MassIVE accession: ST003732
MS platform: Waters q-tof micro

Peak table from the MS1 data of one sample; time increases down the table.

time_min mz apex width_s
4.80 109.977 1.5e3 1
4.80 762.899 1.4e3 1
4.81 607.556 1.7e3 3
4.81 780.061 1.9e3 5
4.81 1162.861 1.9e3 5
4.81 720.578 1.6e3 2
4.81 742.541 9.0e3 3
4.81 680.482 4.8e3 3
4.81 607.393 3.5e3 2
4.82 738.548 9.1e3 3
4.82 798.634 3.8e3 3
4.82 1176.355 1.6e3 1
4.82 719.579 5.1e3 2
4.82 793.071 1.7e3 4
4.82 787.869 1.5e3 3
4.82 787.668 5.5e3 1
4.82 765.594 5.2e3 2
4.82 799.607 2.7e3 3
4.83 1175.865 2.9e3 5
4.83 681.489 2.5e3 3
4.83 1162.352 1.6e3 6
4.83 787.126 6.8e3 2
4.83 761.651 4.7e3 6
4.83 787.274 4.1e3 3
4.83 787.515 2.1e3 2
4.83 708.511 1.7e3 5
4.83 788.070 1.4e3 3
4.83 631.567 4.5e3 5
4.83 757.621 3.7e3 3
4.83 560.505 3.0e3 3
4.83 787.876 2.0e3 3
4.83 502.490 1.9e3 2
4.83 814.550 1.8e3 1
4.83 787.432 1.8e3 4
4.83 740.556 1.4e3 2
4.84 772.524 3.1e3 3
4.84 1175.368 2.5e3 5
4.85 632.572 2.1e3 5
4.85 815.552 1.4e3 3
4.86 840.576 7.0e3 6
4.86 760.647 5.1e3 4
4.86 780.557 3.4e3 3
4.86 824.555 7.8e3 4
4.86 1188.373 3.0e3 3
4.86 755.574 2.2e3 3
4.86 1176.356 1.8e3 2
4.86 798.543 7.6e3 5
4.86 838.557 3.5e3 4
4.86 702.541 2.9e3 3
4.86 546.526 2.6e3 1
4.86 701.533 2.4e3 3
4.86 806.576 2.3e3 2
4.87 848.616 3.9e3 2
4.87 760.508 2.4e3 3
4.87 754.573 5.0e3 3
4.87 850.560 4.6e3 3
4.87 748.522 1.9e3 2
4.87 1189.880 1.5e3 3
4.87 778.570 3.4e3 6
4.87 825.555 3.3e3 3
4.87 845.660 2.0e3 3
4.87 766.591 1.8e3 2
4.87 877.587 1.3e3 1
4.88 850.633 8.0e3 3
4.88 730.561 3.5e3 3
4.88 888.648 6.8e3 3
4.88 841.580 3.8e3 7
4.88 668.619 2.2e3 2
4.88 836.530 1.5e3 1
4.88 730.532 1.4e3 2
4.88 846.636 3.2e3 3
4.88 844.651 2.5e3 6
4.88 626.516 1.9e3 2
4.89 787.522 1.8e3 5
4.90 788.528 2.1e3 5
4.90 847.639 1.9e3 3
4.90 762.517 1.8e3 3
4.90 742.567 1.6e3 1
4.90 793.547 1.7e3 2
4.90 694.524 1.5e3 1
4.90 740.531 9.4e3 2
4.90 786.513 2.6e3 2
4.90 832.521 1.6e3 3
4.91 707.572 2.2e3 1
4.91 816.631 1.8e3 4
4.91 751.536 1.6e3 1
4.91 813.525 1.3e3 2
4.92 806.511 5.0e3 3
4.92 767.567 2.4e3 1
4.92 769.002 3.7e3 2
4.92 751.579 2.3e3 1
4.92 764.613 2.2e3 2
4.92 800.604 1.6e3 1
4.93 551.504 3.7e3 3
4.93 714.540 2.4e3 2
4.95 688.529 6.7e3 3
4.95 762.513 2.6e3 3
4.95 756.488 2.0e3 2
4.96 864.636 2.0e3 3
4.96 844.626 1.9e3 2
